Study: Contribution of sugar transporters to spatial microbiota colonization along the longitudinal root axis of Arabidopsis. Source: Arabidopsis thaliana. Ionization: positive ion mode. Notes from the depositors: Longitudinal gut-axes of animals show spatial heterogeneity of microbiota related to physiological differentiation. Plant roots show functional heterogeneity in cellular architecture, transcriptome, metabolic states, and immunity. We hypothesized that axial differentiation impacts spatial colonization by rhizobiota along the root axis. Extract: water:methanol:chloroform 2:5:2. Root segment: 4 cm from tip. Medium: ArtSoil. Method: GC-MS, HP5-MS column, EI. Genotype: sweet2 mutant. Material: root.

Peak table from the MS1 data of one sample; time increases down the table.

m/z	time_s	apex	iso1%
155.0	1002	3.4e3	-
229.1	1002	2.8e3	22
111.0	1002	2.6e3	-
143.0	1002	1.6e3	-
125.0	1002	1.3e3	-
113.0	1002	1.3e3	-
247.1	1002	1.2e3	-
108.0	1002	1.1e3	-
139.1	1002	3.4e3	17
97.0	1002	3.1e3	-
215.0	1002	1.2e3	-
155.9	1002	1.1e3	-
218.0	1005	1.2e3	-
221.0	1007	1.5e3	-
315.1	1011	1.2e3	-
229.1	1011	2.1e3	-
150.0	1011	1.9e3	-
157.1	1012	5.4e3	15
83.0	1012	2.5e3	-
139.0	1012	1.7e3	-
111.0	1012	1.4e3	-
201.0	1012	1.2e3	-
67.0	1012	3.5e3	-
337.2	1012	3.4e3	28
81.0	1012	3.3e3	-
97.0	1012	2.7e3	-
155.0	1012	2.1e3	-
262.2	1012	2.1e3	28
109.0	1012	2.0e3	-
82.1	1012	1.9e3	-
92.9	1012	1.4e3	-
68.1	1012	1.4e3	-
178.0	1012	1.3e3	-
220.1	1012	1.2e3	-
123.0	1012	1.1e3	-
110.0	1012	1.6e3	-
136.0	1012	1.3e3	-
96.0	1013	2.7e3	-
132.0	1013	2.3e3	-
264.1	1013	1.2e3	-
117.0	1014	7.0e3	-
339.3	1014	6.5e3	26
129.0	1014	6.2e3	-
84.0	1014	2.1e3	-
185.0	1014	1.8e3	-
243.0	1014	1.7e3	-
130.0	1014	1.5e3	-
199.1	1014	1.2e3	-
145.0	1014	3.1e3	-
257.0	1014	1.8e3	-
98.0	1014	1.7e3	-
222.1	1014	1.5e3	-
146.0	1014	1.3e3	-
116.0	1014	1.4e3	-
160.0	1014	1.4e3	-
121.9	1015	1.0e3	-
95.1	1015	3.4e3	-
93.0	1015	3.1e3	-
135.0	1015	2.4e3	-
108.0	1015	2.2e3	-
94.0	1015	2.2e3	-
121.0	1015	1.8e3	-
136.0	1015	1.1e3	-
337.1	1015	1.1e3	-
80.0	1015	2.3e3	-
107.0	1015	1.8e3	-
335.2	1015	1.5e3	-
101.0	1016	1.4e3	-
117.9	1016	1.3e3	-
339.3	1016	5.3e3	-
217.1	1018	3.9e3	-
262.1	1018	1.3e3	-
218.0	1018	1.2e3	-
337.2	1018	1.2e3	-
333.1	1018	8.9e3	30
364.1	1018	1.2e3	-
394.1	1018	1.4e3	42
189.0	1018	1.2e3	-
305.0	1018	1.1e3	-
372.2	1019	4.1e3	34
171.0	1019	2.0e3	-
139.1	1023	2.3e3	-
177.0	1023	1.2e3	-
151.0	1023	1.2e3	-
105.0	1023	8.6e3	-
188.1	1023	7.1e3	-
255.1	1023	6.0e3	28
93.0	1023	5.3e3	-
199.1	1023	5.3e3	-
96.0	1023	4.8e3	-
154.1	1023	4.5e3	-
355.3	1023	4.0e3	-
107.1	1023	4.0e3	-
82.1	1023	3.9e3	-
123.0	1023	3.6e3	-
91.0	1023	3.5e3	-
113.0	1023	3.0e3	-
86.0	1023	3.0e3	-
140.1	1023	2.1e3	-
90.0	1023	1.7e3	-
